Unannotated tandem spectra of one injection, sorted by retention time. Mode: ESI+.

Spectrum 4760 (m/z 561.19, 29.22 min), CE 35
'370.31': 1000

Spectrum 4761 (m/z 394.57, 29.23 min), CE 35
'312.41': 956
'349.26': 1000

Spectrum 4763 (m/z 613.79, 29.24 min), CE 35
'553.95': 801
'592.53': 1000
'596.15': 456

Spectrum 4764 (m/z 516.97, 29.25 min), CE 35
'271.95': 848
'364.78': 542
'370.03': 557
'437.05': 655
'471.54': 479
'475.81': 1000

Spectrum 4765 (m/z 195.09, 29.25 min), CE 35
'88.91': 272
'132.95': 343
'137.95': 1000
'150.92': 44
'154.05': 182
'173.86': 60
'177.16': 240
'180.08': 86

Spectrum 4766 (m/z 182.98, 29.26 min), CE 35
'104.92': 27
'141.83': 1000
'159.81': 39
'165.04': 23

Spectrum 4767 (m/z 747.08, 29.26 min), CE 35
'239.33': 888
'579.58': 1000
'671.47': 747

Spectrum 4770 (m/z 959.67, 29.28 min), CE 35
'897.31': 1000

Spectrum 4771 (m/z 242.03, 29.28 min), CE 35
'180.25': 43
'183.11': 102
'197.13': 340
'198.22': 144
'201.01': 1000
'209.07': 191
'214.24': 96
'223.25': 328
'224.26': 135

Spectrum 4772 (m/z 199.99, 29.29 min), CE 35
'98.03': 77
'158.82': 1000

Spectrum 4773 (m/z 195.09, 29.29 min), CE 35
'88.97': 249
'107.07': 68
'123.02': 151
'133.05': 109
'137.96': 1000
'151.33': 317
'153.88': 194
'174.18': 84
'177.02': 88

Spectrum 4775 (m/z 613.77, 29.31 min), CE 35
'265.00': 177
'532.99': 192
'538.28': 1000

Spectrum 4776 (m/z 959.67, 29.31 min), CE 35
'941.51': 1000
'959.74': 775

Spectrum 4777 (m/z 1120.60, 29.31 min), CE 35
'890.15': 401
'1120.99': 1000

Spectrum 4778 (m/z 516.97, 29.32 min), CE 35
'309.59': 330
'493.23': 1000
'501.14': 299

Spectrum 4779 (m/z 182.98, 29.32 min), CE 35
'99.27': 22
'138.18': 20
'141.92': 1000

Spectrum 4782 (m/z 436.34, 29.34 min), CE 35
'378.28': 46
'391.02': 1000
'394.73': 58
'400.46': 42

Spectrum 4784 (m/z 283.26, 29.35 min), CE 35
'99.07': 554
'123.22': 229
'171.18': 566
'177.27': 231
'194.92': 260
'213.23': 771
'269.96': 1000

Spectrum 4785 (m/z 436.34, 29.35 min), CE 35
'279.08': 69
'391.90': 1000

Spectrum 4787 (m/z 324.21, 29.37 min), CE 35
'212.11': 47
'268.15': 1000

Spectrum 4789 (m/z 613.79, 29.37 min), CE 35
'379.05': 453
'595.29': 1000

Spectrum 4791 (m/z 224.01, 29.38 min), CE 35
'158.99': 42
'164.16': 105
'166.97': 38
'182.96': 1000
'204.27': 116
'207.05': 697

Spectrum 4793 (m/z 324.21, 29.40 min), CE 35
'268.14': 1000

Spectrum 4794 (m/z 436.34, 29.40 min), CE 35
'260.92': 42
'391.07': 1000
'392.19': 84

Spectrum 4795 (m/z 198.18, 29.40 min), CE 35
'95.01': 1000
'96.92': 121
'156.98': 107
'163.13': 387
'180.18': 430

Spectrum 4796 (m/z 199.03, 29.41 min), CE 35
'71.97': 402
'82.89': 505
'86.12': 333
'93.17': 601
'95.91': 205
'97.07': 320
'98.95': 618
'99.68': 260
'106.98': 581
'112.89': 169
'113.88': 597
'138.76': 344
'158.11': 1000
'181.04': 534

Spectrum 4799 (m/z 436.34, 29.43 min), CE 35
'391.05': 1000
'429.97': 361

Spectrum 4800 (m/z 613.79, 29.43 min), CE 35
'576.93': 1000

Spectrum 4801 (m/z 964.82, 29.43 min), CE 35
'790.58': 1000

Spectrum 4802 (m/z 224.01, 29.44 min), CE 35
'152.97': 32
'178.22': 69
'182.99': 1000
'193.04': 93
'196.10': 80
'200.96': 53
'206.23': 27
'207.25': 274

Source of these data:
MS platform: LTQ-FT (Thermo Fisher Scientific)
Sample: a blank or control run
Title: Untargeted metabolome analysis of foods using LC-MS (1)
